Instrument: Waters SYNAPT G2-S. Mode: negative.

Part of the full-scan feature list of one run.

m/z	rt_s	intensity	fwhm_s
348.148	244	2.4e3	16
169.086	244	2.4e3	7
321.154	244	1.8e3	5
218.086	244	1.2e3	5
123.081	244	9.2e2	6
143.107	244	8.1e2	7
435.131	244	7.3e2	7
447.211	244	6.0e2	7
397.184	244	4.9e2	5
164.071	244	4.6e2	9
414.153	244	3.8e2	5
385.151	244	3.6e2	4
135.044	244	3.2e2	5
333.153	244	2.5e2	11
625.133	244	2.2e2	12
242.139	245	3.7e3	5
195.113	245	3.5e3	5
185.118	245	2.0e3	11
417.212	245	7.8e2	11
425.180	245	7.7e2	5
259.155	245	5.8e2	6
271.116	245	4.0e2	6
445.207	245	2.8e2	7
415.189	245	2.4e2	10
507.149	246	1.8e3	5
347.135	246	9.9e2	6
271.155	246	6.2e2	10
311.114	246	5.7e2	4
415.196	246	4.6e2	9
363.107	246	3.9e2	4
280.973	246	3.6e2	10
429.213	247	6.4e2	5
332.080	247	5.8e2	4
241.107	247	5.3e2	8
411.079	247	3.5e2	4
387.109	247	2.3e2	10
184.097	248	3.6e3	4
418.208	248	2.2e3	5
186.113	248	9.8e2	4
228.124	248	9.7e2	5
383.171	248	8.9e2	5
375.167	248	6.7e2	4
281.138	248	6.0e2	4
477.102	248	5.3e2	8
350.997	248	4.0e2	12
295.129	248	3.7e2	10
200.985	248	3.5e2	25
140.108	248	3.2e2	4
284.151	248	2.8e2	11
347.187	248	2.4e2	7
294.136	249	5.1e2	9
255.124	249	3.1e2	6
565.120	249	3.0e2	16
442.171	249	3.0e2	4
277.165	249	2.7e2	4
266.103	250	1.5e3	4
239.129	250	1.1e3	4
305.124	250	1.0e3	5
113.024	250	7.9e2	12
405.213	250	7.2e2	4
351.216	250	6.2e2	4
519.147	250	5.7e2	8
299.056	250	5.3e2	9
307.133	250	5.1e2	16
433.211	250	3.3e2	9
411.167	250	2.6e2	10
263.129	251	2.3e3	5
139.076	251	9.3e2	4
219.138	251	9.0e2	5
455.151	251	7.7e2	6
199.097	251	6.7e2	7
331.116	251	6.5e2	4
201.127	251	5.1e2	4
270.061	251	3.3e2	10
317.067	251	3.2e2	5
215.128	251	2.9e2	3
285.133	251	2.3e2	34
223.060	251	2.3e2	6
273.007	252	1.2e3	24
511.122	252	7.2e2	5
282.096	252	6.2e2	4
463.126	252	4.9e2	5
405.180	252	3.3e2	9
297.169	252	2.6e2	15
265.144	252	2.4e2	10
393.157	252	2.2e2	14
173.081	253	1.8e3	5
533.130	253	8.7e2	5
129.092	253	8.3e2	5
251.129	253	8.2e2	5
377.182	253	7.8e2	8
451.204	253	4.7e2	5
283.062	253	4.1e2	6
527.051	253	3.1e2	12
249.077	253	2.9e2	7
257.140	253	2.9e2	13
491.086	253	2.8e2	9
622.286	253	2.6e2	9
270.071	253	2.2e2	15
371.171	255	1.9e3	5
